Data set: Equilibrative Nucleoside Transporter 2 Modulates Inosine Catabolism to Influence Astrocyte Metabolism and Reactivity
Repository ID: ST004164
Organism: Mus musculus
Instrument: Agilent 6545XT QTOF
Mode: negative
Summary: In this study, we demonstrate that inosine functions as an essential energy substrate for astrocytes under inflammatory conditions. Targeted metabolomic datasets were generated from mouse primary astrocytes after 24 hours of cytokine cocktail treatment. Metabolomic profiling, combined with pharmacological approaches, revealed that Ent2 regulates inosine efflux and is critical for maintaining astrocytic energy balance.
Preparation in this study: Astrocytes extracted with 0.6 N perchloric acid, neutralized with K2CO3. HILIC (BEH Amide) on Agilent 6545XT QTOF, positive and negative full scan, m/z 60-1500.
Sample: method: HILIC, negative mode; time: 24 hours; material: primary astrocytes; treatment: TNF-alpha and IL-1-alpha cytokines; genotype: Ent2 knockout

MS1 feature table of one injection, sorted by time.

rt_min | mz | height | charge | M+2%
0.18 | 80.9 | 3.0e2 | - | -
0.21 | 69.0 | 3.2e2 | - | -
0.36 | 136.9 | 3.2e2 | - | -
0.41 | 99.0 | 3.3e2 | - | -
0.56 | 117.0 | 3.3e2 | - | -
0.57 | 80.9 | 2.9e2 | - | -
0.66 | 283.3 | 2.9e2 | - | -
0.73 | 99.0 | 3.2e2 | - | -
0.77 | 73.0 | 3.5e2 | - | -
1.05 | 69.0 | 3.3e2 | - | -
1.24 | 354.0 | 2.8e2 | - | -
1.26 | 265.1 | 3.2e2 | - | -
1.26 | 175.0 | 3.0e2 | - | -
1.26 | 173.0 | 2.6e2 | - | -
1.41 | 87.0 | 2.7e2 | - | -
1.43 | 217.0 | 3.2e2 | - | -
1.46 | 229.0 | 3.1e2 | - | -
1.50 | 107.0 | 2.9e2 | - | -
1.51 | 261.0 | 3.5e2 | - | -
1.51 | 115.0 | 3.3e2 | - | -
1.51 | 205.0 | 3.0e2 | - | -
1.72 | 173.0 | 3.1e2 | - | -
1.75 | 146.0 | 2.8e2 | - | -
1.76 | 217.0 | 2.9e2 | - | -
1.80 | 69.0 | 3.1e2 | - | -
1.81 | 80.0 | 2.5e2 | - | -
1.88 | 232.9 | 3.3e2 | - | -
2.10 | 132.9 | 3.1e2 | - | -
2.12 | 134.9 | 3.5e2 | - | -
2.13 | 134.9 | 3.5e2 | - | -
2.15 | 162.8 | 3.4e2 | - | -
2.15 | 223.0 | 3.3e2 | - | -
2.30 | 95.0 | 3.2e2 | - | -
2.48 | 140.0 | 3.3e2 | - | -
2.49 | 127.0 | 2.8e2 | - | -
2.50 | 236.0 | 3.2e2 | - | -
2.53 | 108.0 | 3.5e2 | - | -
2.64 | 154.9 | 3.2e2 | - | -
2.72 | 287.0 | 3.2e2 | - | -
2.74 | 187.1 | 3.4e2 | - | -
2.76 | 59.0 | 3.0e2 | - | -
2.83 | 67.0 | 3.3e2 | - | -
2.94 | 157.0 | 3.2e2 | - | -
2.96 | 85.0 | 3.4e2 | - | -
3.00 | 255.2 | 3.1e2 | - | -
3.01 | 257.9 | 2.5e2 | - | -
3.06 | 74.0 | 2.8e2 | - | -
3.11 | 206.0 | 3.5e2 | - | -
3.14 | 202.0 | 3.2e2 | - | -
3.18 | 175.0 | 3.0e2 | - | -
3.20 | 122.0 | 2.7e2 | - | -
3.23 | 197.0 | 3.1e2 | - | -
3.31 | 938.7 | 3.0e2 | - | -
3.32 | 840.7 | 3.4e2 | - | -
3.35 | 143.0 | 2.8e2 | - | -
3.35 | 885.8 | 2.8e2 | - | -
3.40 | 1180.7 | 2.4e2 | - | -
3.40 | 1081.7 | 2.8e2 | - | -
3.45 | 1255.7 | 2.9e2 | - | -
3.48 | 1059.7 | 2.7e2 | - | -
3.54 | 1332.7 | 3.0e2 | - | -
3.54 | 1335.7 | 3.1e2 | - | -
3.56 | 1140.8 | 3.5e2 | - | -
3.59 | 1284.7 | 3.4e2 | - | -
3.59 | 1432.7 | 2.7e2 | - | -
3.59 | 1255.7 | 2.7e2 | - | -
3.60 | 1333.7 | 3.3e2 | - | -
3.60 | 1187.2 | 2.9e2 | - | -
3.61 | 1236.2 | 2.9e2 | - | -
3.66 | 1238.7 | 3.3e2 | - | -
3.68 | 108.0 | 3.4e2 | - | -
3.69 | 228.0 | 3.4e2 | - | -
3.73 | 1218.8 | 3.2e2 | - | -
3.74 | 966.8 | 3.3e2 | - | -
3.74 | 1220.8 | 3.0e2 | - | -
3.75 | 572.9 | 3.4e2 | - | -
3.76 | 1122.8 | 3.3e2 | - | -
3.79 | 1099.0 | 2.8e2 | - | -
3.81 | 1026.0 | 3.3e2 | - | -
3.81 | 1083.0 | 3.3e2 | - | -
3.81 | 1239.0 | 2.8e2 | - | -
3.82 | 1165.0 | 2.5e2 | - | -
3.90 | 458.9 | 3.3e2 | - | -
3.91 | 158.0 | 3.0e2 | - | -
3.97 | 115.0 | 2.9e2 | - | -
4.04 | 308.1 | 3.3e2 | - | -
4.04 | 201.0 | 2.7e2 | - | -
4.08 | 131.0 | 3.3e2 | - | -
4.12 | 153.0 | 3.3e2 | - | -
4.14 | 197.0 | 3.2e2 | - | -
4.15 | 161.0 | 3.4e2 | - | -
4.20 | 201.0 | 2.8e2 | - | -
4.25 | 195.1 | 3.4e2 | - | -
4.26 | 154.9 | 3.4e2 | - | -
4.27 | 536.1 | 3.1e2 | - | -
4.53 | 407.0 | 3.3e2 | - | -
4.85 | 217.0 | 3.0e2 | - | -
4.86 | 78.0 | 2.8e2 | - | -
5.07 | 255.2 | 2.6e2 | - | -
5.09 | 628.1 | 3.3e2 | - | -
5.25 | 81.0 | 2.9e2 | - | -
5.29 | 78.0 | 3.3e2 | - | -
5.37 | 157.0 | 3.0e2 | - | -
5.41 | 191.0 | 2.7e2 | - | -
5.45 | 181.0 | 3.0e2 | - | -
5.46 | 526.8 | 3.4e2 | - | -
5.68 | 425.1 | 3.3e2 | - | -
5.73 | 296.0 | 2.9e2 | - | -
5.75 | 141.0 | 2.9e2 | - | -
5.76 | 67.0 | 3.4e2 | - | -
5.78 | 155.0 | 3.5e2 | - | -
5.86 | 155.0 | 3.3e2 | - | -
5.90 | 402.0 | 2.9e2 | - | -
5.94 | 173.0 | 3.4e2 | - | -
6.02 | 435.1 | 2.8e2 | - | -
6.04 | 103.0 | 2.8e2 | - | -
6.12 | 197.0 | 3.3e2 | - | -
6.18 | 667.1 | 2.7e2 | - | -
6.22 | 192.0 | 3.3e2 | - | -
6.32 | 116.9 | 2.8e2 | - | -
6.37 | 192.0 | 2.9e2 | - | -
6.42 | 174.0 | 3.0e2 | - | -
6.49 | 435.1 | 3.0e2 | - | -
6.59 | 157.0 | 2.9e2 | - | -
6.63 | 234.0 | 3.5e2 | - | -
6.77 | 265.1 | 3.4e2 | - | -
6.81 | 157.0 | 3.1e2 | - | -
6.84 | 80.9 | 2.6e2 | - | -
6.92 | 157.0 | 2.4e2 | - | -
7.14 | 80.9 | 3.0e2 | - | -
7.23 | 234.0 | 3.5e2 | - | -
7.28 | 167.0 | 2.8e2 | - | -
7.45 | 167.0 | 2.9e2 | - | -
7.49 | 292.9 | 2.8e2 | - | -
7.50 | 234.0 | 3.4e2 | - | -
7.50 | 257.0 | 2.6e2 | - | -
7.66 | 116.9 | 3.0e2 | - | -
7.81 | 66.0 | 3.0e2 | - | -
7.88 | 258.9 | 2.4e2 | - | -
7.96 | 198.0 | 2.6e2 | - | -
7.96 | 189.0 | 2.9e2 | - | -
8.01 | 164.0 | 3.1e2 | - | -
8.09 | 66.0 | 2.7e2 | - | -
8.20 | 80.9 | 2.6e2 | - | -
8.32 | 66.0 | 2.8e2 | - | -
8.41 | 417.1 | 3.0e2 | - | -
8.43 | 66.0 | 3.5e2 | - | -
8.47 | 303.5 | 3.0e2 | - | -
8.55 | 83.0 | 3.2e2 | - | -
8.55 | 477.7 | 2.9e2 | - | -
8.59 | 137.9 | 3.2e2 | - | -
8.60 | 483.4 | 2.5e2 | - | -
8.60 | 221.0 | 2.8e2 | - | -
8.65 | 483.7 | 2.7e2 | - | -
8.66 | 303.5 | 3.1e2 | - | -
8.69 | 417.1 | 2.9e2 | - | -
8.70 | 336.9 | 3.2e2 | - | -
8.70 | 116.9 | 3.2e2 | - | -
8.71 | 234.9 | 2.8e2 | - | -
8.79 | 137.9 | 2.6e2 | - | -
8.82 | 234.9 | 3.0e2 | - | -
8.88 | 684.3 | 3.5e2 | - | -
8.92 | 116.9 | 3.3e2 | - | -
8.92 | 198.0 | 2.6e2 | - | -
8.94 | 80.9 | 2.5e2 | - | -
8.95 | 66.0 | 3.0e2 | - | -
9.00 | 116.9 | 2.5e2 | - | -
9.05 | 198.0 | 3.0e2 | - | -
9.05 | 483.7 | 3.3e2 | - | -
9.15 | 83.0 | 2.8e2 | - | -
9.24 | 234.9 | 3.1e2 | - | -
9.35 | 477.7 | 2.9e2 | - | -
9.35 | 426.1 | 2.9e2 | - | -
9.35 | 303.5 | 2.7e2 | - | -
9.41 | 416.1 | 3.1e2 | - | -
9.47 | 426.1 | 2.8e2 | - | -
9.48 | 120.0 | 3.0e2 | - | -
9.51 | 116.9 | 2.6e2 | - | -
9.54 | 463.1 | 3.2e2 | - | -
9.56 | 120.0 | 2.7e2 | - | -
9.59 | 221.0 | 2.5e2 | - | -
9.64 | 344.0 | 3.2e2 | - | -
9.64 | 199.0 | 2.9e2 | - | -
9.69 | 489.4 | 2.8e2 | - | -
9.69 | 116.9 | 2.8e2 | - | -
9.72 | 301.0 | 2.5e2 | - | -
9.75 | 484.1 | 3.1e2 | - | -
9.76 | 120.0 | 3.5e2 | - | -
9.78 | 463.1 | 3.4e2 | - | -
9.80 | 396.9 | 3.0e2 | - | -
9.80 | 116.9 | 2.6e2 | - | -
9.85 | 199.0 | 2.8e2 | - | -
9.91 | 478.1 | 2.8e2 | - | -
9.92 | 80.9 | 2.9e2 | - | -
9.93 | 463.1 | 3.4e2 | - | -
9.95 | 234.9 | 3.3e2 | - | -
9.97 | 489.4 | 3.3e2 | - | -
9.97 | 260.1 | 3.2e2 | - | -
10.02 | 198.0 | 2.5e2 | - | -
10.04 | 372.1 | 2.7e2 | - | -
10.06 | 233.0 | 3.3e2 | - | -
10.06 | 272.1 | 2.9e2 | - | -
10.09 | 208.0 | 3.3e2 | - | -
10.13 | 344.0 | 2.9e2 | - | -
10.14 | 97.0 | 3.5e2 | - | -
10.16 | 80.9 | 3.3e2 | - | -
10.22 | 617.1 | 2.7e2 | - | -
10.26 | 468.7 | 2.4e2 | - | -
10.27 | 544.8 | 2.4e2 | - | -
10.29 | 233.0 | 2.8e2 | - | -
10.31 | 544.4 | 3.3e2 | - | -
10.33 | 237.6 | 2.5e2 | - | -
10.36 | 221.0 | 3.0e2 | - | -
10.42 | 456.0 | 3.2e2 | - | -
10.44 | 467.0 | 3.5e2 | - | -
10.44 | 260.1 | 3.0e2 | - | -
10.44 | 208.0 | 3.1e2 | - | -
10.44 | 344.0 | 2.7e2 | - | -
10.49 | 301.0 | 2.8e2 | - | -
10.50 | 116.9 | 2.7e2 | - | -
10.51 | 233.0 | 3.3e2 | - | -
10.56 | 344.0 | 3.1e2 | - | -
10.56 | 489.1 | 2.4e2 | - | -
10.57 | 372.1 | 3.4e2 | - | -
10.59 | 483.1 | 2.7e2 | - | -
10.62 | 62.0 | 3.2e2 | - | -
10.67 | 97.0 | 3.0e2 | - | -
10.68 | 85.0 | 3.4e2 | - | -
10.68 | 456.1 | 3.0e2 | - | -
10.70 | 234.9 | 2.7e2 | - | -
10.72 | 396.9 | 3.2e2 | - | -
10.73 | 372.1 | 3.1e2 | - | -
10.75 | 544.8 | 2.8e2 | - | -
10.75 | 281.1 | 2.8e2 | - | -
10.76 | 234.9 | 3.0e2 | - | -
10.77 | 199.0 | 2.8e2 | - | -
10.78 | 344.0 | 3.2e2 | - | -
10.79 | 347.1 | 2.6e2 | - | -
10.80 | 97.0 | 3.3e2 | - | -
10.87 | 456.1 | 3.2e2 | - | -
10.87 | 281.1 | 2.8e2 | - | -
10.88 | 372.1 | 3.2e2 | - | -
10.89 | 623.1 | 2.4e2 | - | -
10.91 | 233.0 | 3.2e2 | - | -
10.91 | 468.7 | 3.0e2 | - | -
10.91 | 116.9 | 2.6e2 | - | -
10.96 | 62.0 | 3.0e2 | - | -
10.97 | 381.7 | 2.7e2 | - | -
10.98 | 396.9 | 3.3e2 | - | -
11.03 | 80.9 | 2.9e2 | - | -
11.03 | 372.1 | 3.1e2 | - | -
11.03 | 469.4 | 2.5e2 | - | -
11.05 | 237.6 | 3.0e2 | - | -
11.12 | 199.0 | 2.8e2 | - | -
11.16 | 463.4 | 2.6e2 | - | -
11.18 | 234.9 | 3.1e2 | - | -
11.19 | 85.0 | 3.3e2 | - | -
11.20 | 455.9 | 3.4e2 | - | -
11.21 | 251.0 | 2.8e2 | - | -
11.23 | 281.1 | 3.1e2 | - | -
11.25 | 80.9 | 2.8e2 | - | -
11.27 | 456.4 | 3.0e2 | - | -
11.28 | 484.4 | 3.1e2 | - | -
11.28 | 423.1 | 2.7e2 | - | -
11.29 | 471.6 | 3.2e2 | - | -
11.30 | 463.4 | 3.3e2 | - | -
11.31 | 312.0 | 3.3e2 | - | -
11.31 | 199.0 | 2.6e2 | - | -
11.33 | 85.0 | 2.4e2 | - | -
11.34 | 329.1 | 3.0e2 | - | -
11.37 | 550.1 | 3.5e2 | - | -
11.38 | 416.6 | 2.7e2 | - | -
11.38 | 617.5 | 2.6e2 | - | -
11.40 | 199.0 | 3.1e2 | - | -
11.41 | 62.0 | 3.1e2 | - | -
11.43 | 80.9 | 3.0e2 | - | -
11.44 | 471.2 | 3.5e2 | - | -
11.47 | 234.9 | 2.5e2 | - | -
11.48 | 457.1 | 2.9e2 | - | -
11.48 | 396.4 | 3.5e2 | - | -
11.48 | 550.8 | 3.4e2 | - | -
11.51 | 434.1 | 3.1e2 | - | -
11.51 | 460.1 | 2.6e2 | - | -
11.53 | 411.1 | 3.2e2 | - | -
11.54 | 395.1 | 3.1e2 | - | -
11.54 | 425.6 | 2.7e2 | - | -
11.58 | 512.6 | 3.2e2 | - | -
11.58 | 307.5 | 2.9e2 | - | -
11.59 | 404.1 | 3.1e2 | - | -
11.66 | 474.7 | 3.4e2 | - | -
11.66 | 460.1 | 2.9e2 | - | -
11.68 | 312.1 | 3.5e2 | - | -
11.70 | 382.1 | 3.2e2 | - | -
11.70 | 80.9 | 2.9e2 | - | -
11.71 | 544.1 | 3.4e2 | - | -
11.73 | 434.1 | 3.4e2 | - | -
11.74 | 396.4 | 2.7e2 | - | -
11.75 | 329.1 | 3.0e2 | - | -
11.76 | 62.0 | 3.3e2 | - | -
11.77 | 550.8 | 2.8e2 | - | -
11.78 | 460.1 | 3.0e2 | - | -
11.80 | 423.1 | 2.8e2 | - | -
11.80 | 544.1 | 2.8e2 | - | -
11.81 | 474.7 | 2.9e2 | - | -
11.82 | 282.7 | 2.7e2 | - | -
11.85 | 445.1 | 3.3e2 | - | -
11.88 | 272.1 | 3.4e2 | - | -
11.89 | 475.1 | 2.7e2 | - | -
11.90 | 545.1 | 3.3e2 | - | -
11.91 | 255.2 | 3.1e2 | - | -
11.92 | 617.5 | 2.5e2 | - | -
11.98 | 451.7 | 3.0e2 | - | -
12.00 | 272.1 | 3.3e2 | - | -
12.06 | 622.8 | 2.6e2 | - | -
12.09 | 471.3 | 3.0e2 | - | -
12.14 | 233.0 | 2.8e2 | - | -
12.15 | 165.0 | 2.9e2 | - | -
12.17 | 174.0 | 3.1e2 | - | -
12.22 | 544.8 | 3.0e2 | - | -
12.25 | 478.4 | 3.3e2 | - | -
12.31 | 467.1 | 3.1e2 | - | -
12.34 | 489.7 | 3.0e2 | - | -
12.34 | 80.9 | 2.8e2 | - | -
12.36 | 372.1 | 3.2e2 | - | -
12.42 | 120.0 | 3.4e2 | - | -
12.44 | 303.5 | 2.9e2 | - | -
12.44 | 544.4 | 2.5e2 | - | -
12.47 | 467.0 | 3.5e2 | - | -
12.52 | 73.0 | 2.9e2 | - | -
12.59 | 78.9 | 3.4e2 | - | -
12.60 | 466.9 | 3.4e2 | - | -
12.64 | 372.1 | 2.8e2 | - | -
12.78 | 463.0 | 3.4e2 | - | -
12.80 | 99.0 | 3.4e2 | - | -
12.82 | 283.3 | 2.7e2 | - | -
13.00 | 69.0 | 3.3e2 | - | -
13.04 | 478.1 | 3.2e2 | - | -
13.15 | 283.3 | 2.9e2 | - | -
13.21 | 483.4 | 2.9e2 | - | -
13.21 | 416.1 | 3.1e2 | - | -
13.31 | 283.3 | 3.0e2 | - | -
13.33 | 78.9 | 3.3e2 | - | -
13.41 | 157.0 | 2.8e2 | - | -
13.44 | 80.9 | 3.4e2 | - | -
13.44 | 69.0 | 2.4e2 | - | -
13.53 | 136.9 | 3.2e2 | - | -
13.61 | 157.0 | 2.9e2 | - | -
13.70 | 136.9 | 3.1e2 | - | -
13.71 | 283.3 | 3.2e2 | - | -
13.83 | 69.0 | 3.3e2 | - | -
13.83 | 136.9 | 2.8e2 | - | -
13.98 | 147.0 | 3.3e2 | - | -
13.99 | 121.0 | 2.8e2 | - | -
14.11 | 121.0 | 2.9e2 | - | -
14.16 | 147.0 | 2.5e2 | - | -
14.25 | 283.3 | 3.2e2 | - | -
14.25 | 121.0 | 3.0e2 | - | -
14.58 | 121.0 | 2.7e2 | - | -
14.61 | 69.0 | 3.2e2 | - | -
14.65 | 283.3 | 3.3e2 | - | -
14.96 | 117.0 | 2.8e2 | - | -
15.00 | 234.0 | 2.6e2 | - | -
15.21 | 69.0 | 2.9e2 | - | -
15.28 | 69.0 | 2.9e2 | - | -
15.29 | 234.0 | 2.9e2 | - | -
15.42 | 234.0 | 3.3e2 | - | -
15.43 | 69.0 | 3.2e2 | - | -
15.49 | 173.0 | 2.7e2 | - | -
15.56 | 234.0 | 2.9e2 | - | -
15.64 | 99.0 | 3.5e2 | - | -
15.64 | 173.0 | 2.6e2 | - | -
15.70 | 283.3 | 3.1e2 | - | -
15.84 | 80.9 | 2.5e2 | - | -
15.87 | 283.3 | 2.6e2 | - | -
15.92 | 234.0 | 2.7e2 | - | -
